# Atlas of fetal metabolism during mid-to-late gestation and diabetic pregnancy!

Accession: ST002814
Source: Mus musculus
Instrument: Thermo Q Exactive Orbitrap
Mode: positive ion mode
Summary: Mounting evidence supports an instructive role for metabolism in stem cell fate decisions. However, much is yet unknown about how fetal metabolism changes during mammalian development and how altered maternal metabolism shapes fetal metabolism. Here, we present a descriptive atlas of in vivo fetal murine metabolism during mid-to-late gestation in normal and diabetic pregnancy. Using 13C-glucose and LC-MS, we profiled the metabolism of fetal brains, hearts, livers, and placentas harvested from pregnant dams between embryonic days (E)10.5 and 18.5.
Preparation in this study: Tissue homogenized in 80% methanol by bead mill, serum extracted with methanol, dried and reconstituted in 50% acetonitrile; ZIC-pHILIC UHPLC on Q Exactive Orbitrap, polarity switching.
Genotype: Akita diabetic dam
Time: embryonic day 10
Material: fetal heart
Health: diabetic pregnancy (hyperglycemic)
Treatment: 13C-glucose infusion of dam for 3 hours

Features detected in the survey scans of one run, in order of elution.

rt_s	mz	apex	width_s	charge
1378	177.1274	1.3e4	20	-
1378	146.1176	1.2e4	33	-
1378	230.1177	1.2e4	20	-
1378	257.2220	1.2e4	20	-
1378	162.1126	1.2e4	30	-
1378	208.1697	1.1e4	16	-
1378	286.2740	1.1e4	13	-
1378	188.1647	1.1e4	13	-
1378	163.0755	1.1e4	30	-
1378	232.1908	1.0e4	16	-
1378	335.1573	1.0e4	52	-
1378	251.1757	9.9e3	13	-
1378	331.2015	9.4e3	13	-
1378	541.0432	8.0e3	34	-
1378	270.2791	7.3e3	20	-
1378	140.9591	7.2e3	59	-
1381	249.1961	2.1e5	17	1
1381	256.2634	8.4e4	17	1
1381	236.0736	6.3e4	23	-
1381	212.1282	4.2e4	89	-
1381	223.1805	3.7e4	17	-
1381	151.0867	3.4e4	23	-
1381	222.1851	2.6e4	17	-
1381	400.8873	2.5e4	66	-
1381	180.1019	2.4e4	27	-
1381	212.0585	2.3e4	34	-
1381	144.1384	2.1e4	26	-
1381	433.3568	2.0e4	24	-
1381	338.3415	1.7e4	17	-
1381	219.0474	1.7e4	13	-
1381	616.1764	1.7e4	37	-
1381	156.1384	1.7e4	26	-
1381	318.9386	1.6e4	37	-
1381	226.1226	1.3e4	13	-
1381	154.1227	1.3e4	30	-
1381	122.0967	1.2e4	20	-
1381	194.1540	1.1e4	27	-
1381	170.1541	1.1e4	20	-
1381	119.0858	9.9e3	37	-
1381	113.1077	9.9e3	30	-
1381	208.1809	9.1e3	16	-
1381	680.4802	8.8e3	16	-
1381	218.9362	8.6e3	24	-
1385	220.1331	5.6e4	23	-
1385	202.1228	5.2e4	17	-
1385	169.1336	4.4e4	27	-
1385	195.1857	2.5e4	17	-
1385	190.9574	2.5e4	31	-
1385	181.1699	2.4e4	17	-
1385	236.2009	2.0e4	16	-
1385	245.2012	1.7e4	17	-
1385	162.0914	1.4e4	20	-
1385	167.1544	1.2e4	20	-
1385	261.1959	1.0e4	14	-
1385	313.3209	8.6e3	21	-
1385	179.1178	7.4e3	42	-
1385	288.2069	7.4e3	14	-
1385	125.1075	7.3e3	13	-
1385	111.0920	7.3e3	24	-
1388	212.0630	3.0e4	89	-
1388	158.0965	2.6e4	24	-
1388	188.9577	2.6e4	27	-
1388	139.1230	1.8e4	34	-
1388	226.1592	1.3e4	21	-
1388	250.9876	1.3e4	14	-
1388	285.2899	6.3e3	18	-
1388	208.9346	5.0e3	58	-
1392	122.0603	7.9e4	28	-
1392	218.2114	7.4e4	21	1
1392	144.0809	1.4e4	14	-
1392	198.0914	1.3e4	14	-
1392	219.1491	9.8e3	61	-
1392	195.1133	8.4e3	21	-
1392	642.6024	5.6e3	54	-
1392	117.1389	5.0e3	184	-
1392	397.9154	4.9e3	57	-
1392	137.0710	4.7e3	29	-
1395	184.1696	1.7e4	38	-
1399	138.0662	2.0e4	48	-
1406	136.1121	6.8e3	39	-
1409	192.1595	3.7e3	87	-
1413	151.0325	7.3e3	18	-
1413	210.0283	4.5e3	155	-
1413	202.9635	3.8e3	80	-
1417	270.3151	7.4e3	40	-
1417	164.9706	5.3e3	144	-
1417	213.1957	4.9e3	43	-
1417	371.3149	4.3e3	18	-
1417	361.2118	3.5e3	83	-
1420	242.2839	2.3e4	47	1
1420	298.3465	7.2e3	40	-
1420	390.9636	6.2e3	187	-
1420	212.1369	3.9e3	25	-
1420	127.0867	3.8e3	33	-
1424	212.1740	1.1e4	25	-
1424	251.1274	4.3e3	65	-
1424	170.1541	3.5e3	29	-
1427	212.1306	9.3e3	25	-
1427	212.1165	7.4e3	80	-
1427	186.9524	6.0e3	254	-
1431	214.2527	1.8e4	61	-
1431	196.0129	6.9e3	187	-
1431	214.9835	5.8e3	233	-
1431	137.0250	4.1e3	80	-
1431	260.1488	3.7e3	15	-
1431	232.1905	3.6e3	83	-
1431	164.0917	3.5e3	40	-
1435	169.0019	5.7e3	166	-
1435	194.1290	3.6e3	62	-
1435	230.2110	3.6e3	76	-
1439	187.1440	3.9e3	40	-
1439	348.3102	3.7e3	76	-
1442	180.9816	9.1e3	173	-
1446	244.2632	5.3e3	36	-
1446	513.9444	4.6e3	80	-
1446	433.0415	4.1e3	91	-
1446	191.1278	3.8e3	69	-
1446	215.2114	3.5e3	22	-
1449	207.0176	4.7e3	112	-
1449	181.9970	4.6e3	116	-
1449	190.1438	3.9e3	51	-
1453	164.1363	4.0e3	101	-
1457	241.2161	4.2e3	47	-
1460	212.1116	4.8e3	25	-
1460	500.8896	4.3e3	177	-
1460	161.1172	3.2e3	29	-
1468	212.1102	7.3e3	69	-
1468	208.1627	4.0e3	33	-
1468	286.2374	3.9e3	76	-
1468	245.2107	3.8e3	102	-
1468	138.0914	3.4e3	40	-
1468	214.1433	3.3e3	29	-
1471	258.2790	4.7e3	105	-
1471	361.1751	3.9e3	83	-
1471	234.0909	3.7e3	51	-
1475	234.1851	4.1e3	22	-
1475	251.1843	3.5e3	76	-
1475	338.3412	3.5e3	22	-
1479	135.1169	5.3e3	116	-
1479	103.9554	3.2e3	33	-
1482	194.1539	7.8e3	54	-
1486	230.1305	4.0e3	29	-
1490	495.9342	5.8e3	155	-
1490	241.1443	3.5e3	94	-
1490	254.1495	3.4e3	33	-
1493	268.1903	4.2e3	205	-
1493	280.1540	3.8e3	95	-
1497	212.1753	1.9e4	29	-
1504	409.2441	7.3e3	208	-
1504	315.1490	4.6e3	187	-
1504	243.1952	4.3e3	254	-
1504	285.1803	4.2e3	55	-
1504	462.1460	3.6e3	36	-
1508	230.2477	6.2e4	40	1
1508	304.2995	1.7e4	51	1
1508	257.2217	4.3e3	84	-
1508	452.3940	4.3e3	90	-
1508	269.2108	4.1e3	94	-
1508	242.1387	4.1e3	22	-
1508	380.3365	3.9e3	130	-
1511	324.1438	4.6e3	177	-
1511	167.0817	4.3e3	126	-
1511	241.2162	3.5e3	54	-
1515	171.1205	8.3e3	158	-
1515	370.1857	5.3e3	219	-
1515	223.1688	4.2e3	130	-
1515	141.0658	3.8e3	120	-
1515	327.1701	3.6e3	32	-
1515	260.1490	3.6e3	22	-
1515	229.1438	3.2e3	36	-
1518	212.1169	7.0e3	58	-
1518	219.1953	3.7e3	141	-
1522	212.0704	6.0e3	22	-
1522	91.0548	4.2e3	57	-
1526	212.0626	2.6e4	21	-
1526	230.2109	4.4e3	32	-
1526	570.4568	3.7e3	47	-
1529	209.1534	4.3e3	230	-
1529	149.0598	4.3e3	144	-
1529	234.1850	3.7e3	57	-
1533	285.1802	4.8e3	46	-
1533	231.1588	4.2e3	57	-
1533	180.1131	3.7e3	25	-
1536	202.2165	3.2e4	36	1
1536	228.2684	9.7e3	54	-
1536	201.1485	4.1e3	134	-
1536	241.1445	3.8e3	29	-
1540	212.0910	5.6e4	46	-
1540	232.1906	4.3e3	43	-
1540	319.1660	4.2e3	83	-
1540	211.0967	4.0e3	39	-
1540	192.1384	3.9e3	50	-
1544	212.0598	3.3e4	61	-
1544	212.1366	1.4e4	39	-
1544	171.1050	6.4e3	204	-
1544	171.1431	6.0e3	21	-
1544	137.0250	4.3e3	35	-
1544	140.0706	4.1e3	83	-
1547	138.0914	4.4e3	64	-
1547	299.1599	4.2e3	68	-
